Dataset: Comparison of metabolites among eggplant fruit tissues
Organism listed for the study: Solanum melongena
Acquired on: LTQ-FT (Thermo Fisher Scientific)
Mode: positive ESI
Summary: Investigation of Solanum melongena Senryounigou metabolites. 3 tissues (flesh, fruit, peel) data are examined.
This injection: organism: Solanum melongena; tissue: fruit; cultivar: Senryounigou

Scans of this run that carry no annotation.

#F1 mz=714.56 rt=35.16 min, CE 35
mass/charge, Abundance
534.40, 0.185
573.49, 0.059
696.38, 1.000

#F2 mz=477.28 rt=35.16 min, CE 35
mass/charge, Abundance
335.30, 1.000
336.32, 0.211

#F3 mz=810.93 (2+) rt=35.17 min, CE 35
mass/charge, Abundance
665.82, 0.157
666.57, 0.129
680.08, 1.000
681.12, 0.211
722.66, 0.216
736.41, 0.847
737.17, 0.858
788.09, 0.236
793.68, 0.107
1065.55, 0.112
1164.56, 0.253
1165.63, 0.170
1221.54, 0.122
1222.65, 0.091

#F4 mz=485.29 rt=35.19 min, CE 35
mass/charge, Abundance
313.32, 0.206
449.25, 0.811
466.98, 1.000

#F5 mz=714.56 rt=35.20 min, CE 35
mass/charge, Abundance
534.42, 0.157
573.50, 0.057
696.37, 1.000

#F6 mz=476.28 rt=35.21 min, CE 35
mass/charge, Abundance
335.32, 1.000
336.41, 0.188

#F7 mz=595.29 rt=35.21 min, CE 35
mass/charge, Abundance
261.05, 0.040
317.25, 0.058
335.29, 1.000
559.25, 0.069
577.17, 0.195

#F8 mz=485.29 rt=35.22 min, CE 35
mass/charge, Abundance
313.41, 0.237
449.34, 0.738
466.36, 0.108
467.03, 1.000

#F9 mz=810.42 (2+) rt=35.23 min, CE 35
mass/charge, Abundance
666.07, 0.265
667.14, 0.078
680.13, 1.000
681.03, 0.243
722.52, 0.205
727.63, 0.105
736.35, 0.820
737.06, 0.826
788.13, 0.327
1065.51, 0.168
1164.59, 0.316
1165.63, 0.161
1221.62, 0.149
1222.69, 0.091

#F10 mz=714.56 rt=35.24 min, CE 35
mass/charge, Abundance
534.37, 0.168
573.49, 0.060
696.37, 1.000

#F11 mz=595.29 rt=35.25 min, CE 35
mass/charge, Abundance
317.31, 0.063
335.38, 1.000
559.19, 0.084
577.11, 0.204

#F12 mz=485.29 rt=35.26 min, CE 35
mass/charge, Abundance
313.34, 0.151
449.37, 0.727
467.02, 1.000

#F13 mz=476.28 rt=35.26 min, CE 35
mass/charge, Abundance
335.31, 1.000
336.33, 0.161
458.20, 0.043

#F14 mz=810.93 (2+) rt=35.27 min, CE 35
mass/charge, Abundance
666.19, 0.231
680.11, 0.596
681.03, 0.084
722.51, 0.178
736.63, 1.000
737.61, 0.268
787.88, 0.075
788.56, 0.130
793.18, 0.073
1065.59, 0.090
1164.55, 0.208
1165.56, 0.129
1221.62, 0.086
1222.78, 0.070

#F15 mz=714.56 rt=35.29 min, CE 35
mass/charge, Abundance
534.46, 0.183
573.49, 0.062
696.33, 1.000

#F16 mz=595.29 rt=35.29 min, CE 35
mass/charge, Abundance
243.40, 0.043
317.30, 0.057
335.33, 1.000
559.32, 0.060
577.27, 0.180

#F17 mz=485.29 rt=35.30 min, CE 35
mass/charge, Abundance
313.46, 0.197
449.31, 0.820
467.01, 1.000

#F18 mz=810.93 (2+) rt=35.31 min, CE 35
mass/charge, Abundance
666.13, 0.182
679.87, 0.339
680.58, 0.351
722.67, 0.129
736.69, 1.000
737.64, 0.131
787.97, 0.093
788.62, 0.084
793.30, 0.058
1065.54, 0.074
1164.60, 0.166
1165.61, 0.126
1221.63, 0.081
1222.70, 0.050

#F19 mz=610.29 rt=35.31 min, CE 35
mass/charge, Abundance
195.14, 0.145
236.14, 0.073
365.30, 0.111
368.26, 0.099
395.31, 0.041
397.25, 1.000
398.38, 0.220
434.32, 0.043
436.20, 0.124
448.28, 0.879
449.26, 0.221
577.31, 0.260
578.29, 0.102

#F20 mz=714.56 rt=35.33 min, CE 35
mass/charge, Abundance
534.38, 0.170
573.59, 0.053
696.43, 1.000

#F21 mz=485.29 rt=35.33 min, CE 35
mass/charge, Abundance
313.35, 0.225
449.36, 0.881
466.35, 0.063
467.14, 1.000

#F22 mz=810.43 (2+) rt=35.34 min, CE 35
mass/charge, Abundance
666.08, 0.203
680.15, 0.712
681.14, 0.131
722.66, 0.177
727.67, 0.068
736.64, 1.000
737.53, 0.217
788.08, 0.136
793.18, 0.088
1065.52, 0.099
1066.53, 0.067
1164.62, 0.261
1165.55, 0.101
1221.58, 0.124

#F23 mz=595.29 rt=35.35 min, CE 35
mass/charge, Abundance
243.30, 0.044
261.28, 0.042
317.30, 0.047
335.33, 1.000
336.37, 0.045
521.58, 0.042
559.36, 0.044
577.38, 0.177

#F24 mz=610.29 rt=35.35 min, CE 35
mass/charge, Abundance
195.21, 0.152
236.24, 0.067
365.23, 0.142
366.27, 0.042
368.22, 0.103
397.26, 0.998
398.26, 0.230
436.34, 0.120
448.32, 1.000
449.28, 0.230
450.29, 0.045
577.29, 0.210
578.40, 0.079

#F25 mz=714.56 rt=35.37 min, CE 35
mass/charge, Abundance
534.44, 0.161
573.46, 0.056
696.39, 1.000

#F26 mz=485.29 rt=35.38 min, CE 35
mass/charge, Abundance
313.32, 0.231
449.33, 0.824
467.01, 1.000

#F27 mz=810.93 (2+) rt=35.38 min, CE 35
mass/charge, Abundance
665.87, 0.118
666.58, 0.084
679.83, 0.415
680.44, 0.272
681.10, 0.104
722.65, 0.188
736.63, 1.000
737.53, 0.248
788.43, 0.104
1065.49, 0.081
1164.61, 0.170
1165.58, 0.120
1221.56, 0.098
1222.58, 0.073

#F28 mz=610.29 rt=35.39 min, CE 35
mass/charge, Abundance
195.17, 0.196
236.13, 0.085
365.26, 0.112
366.27, 0.050
368.29, 0.082
395.31, 0.041
397.26, 1.000
398.30, 0.240
436.17, 0.129
448.32, 0.945
449.29, 0.262
577.29, 0.248
578.34, 0.067

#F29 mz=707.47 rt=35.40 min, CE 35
mass/charge, Abundance
595.47, 1.000
596.60, 0.211

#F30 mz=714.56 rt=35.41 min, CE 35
mass/charge, Abundance
534.40, 0.147
573.50, 0.047
696.36, 1.000
